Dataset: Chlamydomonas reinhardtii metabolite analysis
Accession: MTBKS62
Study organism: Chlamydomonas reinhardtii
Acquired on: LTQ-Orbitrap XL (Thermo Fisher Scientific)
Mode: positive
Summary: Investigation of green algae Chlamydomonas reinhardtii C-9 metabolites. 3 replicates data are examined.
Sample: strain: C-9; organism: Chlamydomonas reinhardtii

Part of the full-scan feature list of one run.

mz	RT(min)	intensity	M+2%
236.1544	14.17	2.6e5	-
271.1879	14.25	3.4e5	-
308.0909	14.33	4.0e6	4
330.0729	14.33	5.2e5	6
262.9068	14.33	2.8e5	-
191.1026	14.39	2.8e5	-
231.0975	14.39	2.5e5	-
192.0243	14.50	4.5e5	-
327.9569	14.50	2.7e5	-
229.9802	14.55	3.2e5	-
343.9308	14.55	2.4e5	-
274.8732	14.61	1.5e6	21
206.8858	14.61	1.1e6	-
223.9722	14.61	7.5e5	-
290.8471	14.61	7.1e5	31
358.8345	14.61	6.4e5	28
245.9540	14.61	6.0e5	-
426.8219	14.61	5.1e5	27
329.9153	14.61	3.5e5	-
261.9280	14.61	3.4e5	-
313.9414	14.61	3.3e5	-
442.7958	14.61	3.3e5	-
397.9027	14.61	2.4e5	-
208.8839	14.61	2.4e5	-
287.1618	14.61	2.3e5	7
190.9119	14.67	1.4e6	15
342.8606	14.67	7.2e5	-
212.8518	14.67	4.1e5	-
280.8391	14.67	4.0e5	-
494.8093	14.67	3.3e5	-
510.7833	14.67	2.9e5	40
364.8005	14.67	2.6e5	-
258.8993	14.72	1.2e6	13
174.8959	14.72	8.0e5	-
196.8778	14.72	7.1e5	-
410.8479	14.72	4.0e5	23
273.1363	14.72	3.0e5	-
394.8740	14.72	2.2e5	-
242.9253	14.78	6.0e5	8
174.9380	14.78	5.2e5	-
180.9039	14.78	4.3e5	-
264.8652	14.78	4.1e5	-
326.8866	14.78	4.1e5	12
348.8265	14.78	3.5e5	-
332.8525	14.78	2.5e5	-
432.7878	14.78	2.1e5	-
478.8354	14.78	2.0e5	-
1139.6516	15.00	6.1e6	30
180.0033	15.00	1.2e6	7
158.9220	15.00	1.0e6	-
195.9773	15.00	6.8e5	12
164.0294	15.00	5.2e5	-
829.3926	15.00	3.8e5	-
263.9646	15.00	3.5e5	10
331.9520	15.00	3.4e5	-
1118.7229	15.00	3.3e5	25
247.9907	15.00	3.2e5	-
315.9780	15.00	2.5e5	-
299.9620	15.00	2.3e5	-
315.9359	15.00	2.2e5	-
255.0975	15.21	4.7e5	-
158.9640	15.32	2.8e5	-
248.8912	15.58	2.4e5	-
164.9300	15.85	2.3e5	-
244.0927	15.96	4.6e5	-
177.0870	16.01	6.9e5	-
205.0819	16.17	4.4e5	-
286.1396	16.17	2.9e5	-
1589.4896	16.22	2.0e5	-
191.0403	16.27	5.8e5	-
207.0142	16.27	2.3e5	-
150.0137	16.33	6.1e5	-
165.9877	16.38	2.5e5	-
166.0532	16.43	2.2e5	-
285.9885	16.43	2.1e5	-
218.0011	16.43	2.0e5	-
221.1132	16.48	2.2e5	-
540.6121	16.54	3.4e5	-
1102.6993	16.54	2.6e5	-
433.0926	16.64	3.0e5	-
306.0485	16.69	4.7e5	-
328.0304	16.69	2.1e5	-
177.0870	16.74	1.1e6	-
159.0764	16.74	3.1e5	-
158.9640	16.80	6.7e5	-
226.9515	16.80	6.3e5	-
177.0247	16.80	3.3e5	-
538.1271	16.99	2.6e5	10
1222.7703	17.11	9.1e5	28
216.0631	17.16	1.3e6	-
222.0059	17.16	2.0e5	-
337.1369	17.22	3.1e5	-
382.1107	17.34	4.2e5	2
348.0702	17.34	3.3e5	-
485.1390	17.34	2.2e5	-
257.1623	17.58	5.7e5	-
207.0975	17.91	7.7e5	-
1126.6873	17.97	3.7e5	-
158.9640	18.22	5.9e5	-
226.9515	18.22	5.8e5	-
